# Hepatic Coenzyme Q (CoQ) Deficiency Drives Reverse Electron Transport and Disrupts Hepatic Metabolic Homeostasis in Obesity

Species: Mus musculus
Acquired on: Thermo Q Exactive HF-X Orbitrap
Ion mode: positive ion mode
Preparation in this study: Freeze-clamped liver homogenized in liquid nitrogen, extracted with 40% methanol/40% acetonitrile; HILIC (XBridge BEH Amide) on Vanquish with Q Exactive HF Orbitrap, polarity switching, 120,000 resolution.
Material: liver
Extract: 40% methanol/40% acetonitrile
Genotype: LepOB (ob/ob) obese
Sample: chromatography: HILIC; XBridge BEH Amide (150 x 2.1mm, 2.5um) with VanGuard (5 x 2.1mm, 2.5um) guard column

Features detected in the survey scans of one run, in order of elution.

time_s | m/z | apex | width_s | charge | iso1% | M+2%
903 | 368.841 | 1.5e4 | 95 | - | - | -
905 | 204.940 | 1.4e5 | 188 | - | - | -
909 | 399.347 | 1.7e4 | 128 | - | - | -
910 | 140.107 | 1.5e4 | 276 | - | - | -
912 | 179.126 | 2.4e4 | 98 | - | - | -
913 | 198.971 | 2.2e4 | 146 | - | - | -
914 | 137.984 | 3.5e4 | 133 | - | - | -
916 | 96.958 | 1.2e5 | 262 | - | - | -
917 | 90.527 | 5.6e4 | 97 | - | - | -
917 | 106.066 | 1.6e4 | 255 | - | - | -
919 | 236.897 | 5.1e4 | 82 | - | - | -
919 | 404.835 | 2.2e4 | 24 | - | - | -
920 | 156.979 | 3.4e4 | 106 | - | - | -
920 | 200.997 | 2.7e4 | 28 | - | - | -
920 | 138.055 | 2.2e4 | 85 | - | - | -
921 | 112.979 | 1.1e5 | 28 | - | - | -
921 | 179.995 | 4.4e4 | 110 | - | - | -
921 | 344.880 | 3.7e4 | 103 | - | - | -
921 | 182.024 | 3.3e4 | 78 | - | - | -
921 | 212.936 | 3.2e4 | 46 | - | - | -
921 | 281.921 | 2.8e4 | 22 | - | - | -
921 | 204.901 | 2.2e4 | 18 | - | - | -
921 | 297.953 | 2.1e4 | 35 | - | - | -
921 | 304.937 | 1.6e4 | 95 | - | - | -
923 | 402.922 | 2.3e4 | 81 | - | - | -
923 | 170.926 | 2.1e4 | 45 | - | - | -
923 | 302.206 | 1.7e4 | 164 | - | - | -
924 | 255.981 | 8.2e4 | 18 | - | - | -
924 | 297.991 | 6.7e4 | 17 | - | - | -
924 | 222.005 | 6.7e4 | 79 | - | - | -
924 | 238.915 | 6.5e4 | 61 | - | - | -
924 | 256.965 | 5.3e4 | 18 | - | - | -
924 | 195.018 | 3.9e4 | 31 | - | - | -
924 | 184.046 | 3.8e4 | 21 | - | - | -
924 | 279.942 | 3.5e4 | 49 | - | - | -
924 | 298.937 | 3.1e4 | 34 | - | - | -
924 | 378.960 | 3.1e4 | 31 | - | - | -
924 | 274.975 | 2.9e4 | 14 | - | - | -
924 | 420.866 | 1.5e4 | 14 | - | - | -
926 | 165.051 | 1.9e5 | 145 | 1 | 8 | -
926 | 199.039 | 1.6e5 | 51 | - | - | -
926 | 116.986 | 1.5e5 | 149 | - | - | -
926 | 124.025 | 1.3e5 | 39 | 1 | 12 | 17
926 | 198.989 | 1.1e5 | 85 | - | - | -
926 | 171.960 | 8.7e4 | 29 | - | - | -
926 | 176.023 | 8.2e4 | 192 | - | - | -
926 | 320.918 | 6.3e4 | 81 | - | - | -
926 | 102.969 | 5.5e4 | 21 | - | - | -
926 | 362.929 | 4.8e4 | 59 | - | - | -
926 | 162.006 | 4.4e4 | 69 | - | - | -
926 | 301.950 | 3.8e4 | 17 | - | - | -
926 | 241.050 | 3.5e4 | 25 | - | - | -
926 | 215.950 | 3.4e4 | 20 | - | - | -
926 | 303.929 | 2.8e4 | 21 | - | - | -
926 | 246.912 | 2.3e4 | 13 | - | - | -
926 | 202.028 | 1.7e4 | 18 | - | - | -
926 | 321.940 | 1.5e4 | 22 | - | - | -
926 | 401.174 | 1.5e4 | 81 | - | - | -
927 | 213.970 | 1.2e5 | 18 | - | - | -
927 | 142.035 | 9.9e4 | 31 | - | - | -
927 | 185.022 | 8.7e4 | 39 | - | - | -
927 | 296.957 | 8.4e4 | 20 | - | - | -
927 | 278.908 | 6.5e4 | 87 | - | - | -
927 | 338.968 | 6.4e4 | 18 | - | - | -
927 | 263.911 | 4.1e4 | 42 | - | - | -
927 | 199.999 | 3.9e4 | 27 | - | - | -
927 | 154.005 | 3.7e4 | 89 | - | - | -
927 | 84.082 | 3.4e4 | 24 | - | - | -
927 | 157.029 | 3.2e4 | 42 | - | - | -
927 | 166.052 | 3.0e4 | 21 | - | - | -
927 | 321.953 | 2.9e4 | 28 | - | - | -
927 | 147.992 | 2.7e4 | 26 | - | - | -
927 | 256.926 | 2.3e4 | 45 | - | - | -
927 | 80.989 | 2.1e4 | 25 | - | - | -
927 | 380.873 | 2.1e4 | 24 | - | - | -
927 | 237.028 | 2.0e4 | 17 | - | - | -
927 | 232.965 | 1.7e4 | 22 | - | - | -
927 | 444.932 | 1.7e4 | 38 | - | - | -
927 | 338.863 | 1.7e4 | 11 | - | - | -
927 | 191.139 | 1.6e4 | 21 | - | - | -
928 | 130.933 | 1.6e5 | 22 | - | - | -
928 | 172.944 | 1.3e5 | 20 | - | - | -
928 | 214.954 | 6.9e4 | 18 | - | - | -
928 | 257.960 | 4.3e4 | 15 | - | - | -
928 | 140.999 | 3.7e4 | 24 | - | - | -
928 | 386.890 | 3.0e4 | 99 | - | - | -
928 | 396.905 | 2.3e4 | 14 | - | - | -
928 | 146.165 | 2.1e4 | 24 | - | - | -
928 | 159.970 | 2.0e4 | 22 | - | - | -
928 | 142.998 | 1.6e4 | 24 | - | - | -
928 | 187.945 | 1.6e4 | 18 | - | - | -
928 | 144.102 | 1.6e4 | 34 | - | - | -
930 | 152.071 | 1.4e5 | 582 | - | - | -
930 | 128.071 | 4.8e4 | 133 | - | - | -
930 | 280.926 | 4.6e4 | 24 | - | - | -
930 | 106.087 | 3.9e4 | 122 | - | - | -
930 | 140.032 | 3.8e4 | 31 | - | - | -
930 | 204.016 | 3.6e4 | 17 | - | - | -
930 | 259.939 | 3.3e4 | 20 | - | - | -
930 | 219.018 | 3.2e4 | 17 | - | - | -
930 | 420.971 | 2.7e4 | 14 | - | - | -
930 | 201.019 | 2.4e4 | 21 | - | - | -
930 | 278.106 | 2.0e4 | 168 | - | - | -
930 | 182.026 | 2.0e4 | 84 | - | - | -
930 | 190.954 | 1.8e4 | 20 | - | - | -
930 | 438.915 | 1.7e4 | 15 | - | - | -
930 | 181.974 | 1.7e4 | 17 | - | - | -
930 | 87.092 | 1.6e4 | 222 | - | - | -
930 | 284.134 | 1.5e4 | 27 | - | - | -
931 | 130.087 | 1.6e5 | 30 | - | - | -
931 | 140.997 | 1.5e5 | 81 | - | - | -
931 | 222.113 | 9.9e4 | 611 | - | - | -
931 | 158.973 | 6.5e4 | 28 | - | - | -
931 | 223.097 | 3.8e4 | 150 | - | - | -
931 | 174.113 | 3.6e4 | 18 | - | - | -
931 | 299.971 | 3.3e4 | 21 | - | - | -
931 | 167.049 | 2.8e4 | 142 | - | - | -
931 | 218.985 | 2.1e4 | 21 | - | - | -
931 | 237.979 | 2.0e4 | 9 | - | - | -
931 | 170.081 | 1.7e4 | 68 | - | - | -
931 | 360.147 | 1.6e4 | 102 | - | - | -
933 | 184.074 | 1.5e5 | 7 | - | - | -
933 | 508.004 | 3.2e4 | 9 | - | - | -
933 | 177.958 | 3.1e4 | 12 | - | - | -
933 | 255.182 | 2.3e4 | 8 | - | - | -
933 | 190.108 | 2.1e4 | 25 | - | - | -
933 | 126.092 | 1.8e4 | 67 | - | - | -
933 | 225.087 | 1.7e4 | 193 | - | - | -
933 | 165.022 | 1.6e4 | 95 | - | - | -
933 | 146.081 | 1.6e4 | 150 | - | - | -
934 | 224.095 | 3.8e4 | 344 | - | - | -
934 | 243.134 | 3.4e4 | 92 | - | - | -
934 | 86.061 | 3.0e4 | 159 | - | - | -
934 | 142.948 | 2.1e4 | 42 | - | - | -
934 | 408.180 | 2.0e4 | 44 | - | - | -
934 | 275.095 | 1.9e4 | 112 | - | - | -
934 | 279.012 | 1.8e4 | 59 | - | - | -
934 | 75.101 | 1.8e4 | 339 | - | - | -
934 | 167.107 | 1.7e4 | 148 | - | - | -
934 | 216.036 | 1.7e4 | 140 | - | - | -
934 | 101.060 | 1.6e4 | 148 | - | - | -
935 | 223.045 | 1.2e5 | 55 | - | - | -
935 | 197.989 | 7.6e4 | 136 | - | - | -
935 | 337.143 | 5.9e4 | 61 | - | - | -
935 | 156.962 | 5.3e4 | 116 | - | - | -
935 | 195.088 | 5.2e4 | 155 | - | - | -
935 | 194.103 | 4.7e4 | 15 | - | - | -
935 | 297.022 | 2.9e4 | 146 | - | - | -
935 | 457.162 | 2.5e4 | 45 | - | - | -
935 | 191.074 | 2.4e4 | 106 | - | - | -
935 | 132.102 | 2.3e4 | 62 | - | - | -
935 | 118.066 | 2.2e4 | 214 | - | - | -
935 | 572.236 | 2.1e4 | 25 | - | - | -
935 | 143.082 | 1.9e4 | 38 | - | - | -
935 | 158.081 | 1.8e4 | 68 | - | - | -
935 | 224.128 | 1.7e4 | 135 | - | - | -
935 | 183.102 | 1.7e4 | 148 | - | - | -
935 | 265.035 | 1.6e4 | 139 | - | - | -
935 | 185.081 | 1.6e4 | 160 | - | - | -
935 | 364.142 | 1.6e4 | 65 | - | - | -
937 | 501.199 | 3.6e4 | 52 | - | - | -
937 | 147.077 | 3.4e4 | 18 | - | - | -
937 | 130.050 | 3.1e4 | 28 | - | - | -
937 | 226.108 | 2.5e4 | 46 | - | - | -
937 | 90.056 | 2.3e4 | 23 | - | - | -
937 | 109.102 | 2.2e4 | 169 | - | - | -
937 | 220.926 | 1.6e4 | 38 | - | - | -
938 | 430.162 | 8.2e4 | 169 | - | - | -
938 | 130.967 | 5.0e4 | 203 | - | - | -
938 | 246.181 | 2.2e4 | 15 | - | - | -
938 | 346.132 | 2.0e4 | 37 | - | - | -
938 | 252.144 | 1.9e4 | 34 | - | - | -
938 | 114.114 | 1.8e4 | 62 | - | - | -
938 | 528.199 | 1.8e4 | 49 | - | - | -
938 | 266.106 | 1.6e4 | 86 | - | - | -
940 | 178.059 | 3.4e4 | 32 | - | - | -
940 | 330.098 | 3.0e4 | 159 | - | - | -
940 | 95.086 | 1.9e4 | 148 | - | - | -
940 | 127.076 | 1.9e4 | 161 | - | - | -
941 | 123.085 | 4.1e4 | 326 | - | - | -
941 | 329.005 | 2.4e4 | 180 | - | - | -
941 | 154.086 | 1.8e4 | 146 | - | - | -
941 | 84.045 | 1.7e4 | 89 | - | - | -
941 | 224.045 | 1.5e4 | 38 | - | - | -
943 | 90.092 | 7.3e4 | 598 | - | - | -
943 | 431.165 | 1.6e4 | 32 | - | - | -
944 | 120.012 | 5.1e4 | 83 | - | - | -
944 | 282.048 | 4.0e4 | 145 | - | - | -
944 | 283.045 | 3.7e4 | 89 | - | - | -
944 | 97.065 | 2.0e4 | 169 | - | - | -
945 | 182.081 | 1.8e4 | 126 | - | - | -
947 | 157.134 | 2.4e4 | 399 | - | - | -
947 | 114.069 | 1.8e4 | 27 | - | - | -
948 | 83.086 | 2.8e4 | 300 | - | - | -
950 | 199.009 | 9.0e4 | 142 | - | - | -
950 | 174.973 | 7.9e4 | 139 | - | - | -
950 | 189.058 | 1.9e4 | 139 | - | - | -
950 | 143.014 | 1.5e4 | 138 | - | - | -
954 | 237.164 | 4.8e4 | 169 | - | - | -
954 | 206.152 | 4.2e4 | 37 | - | - | -
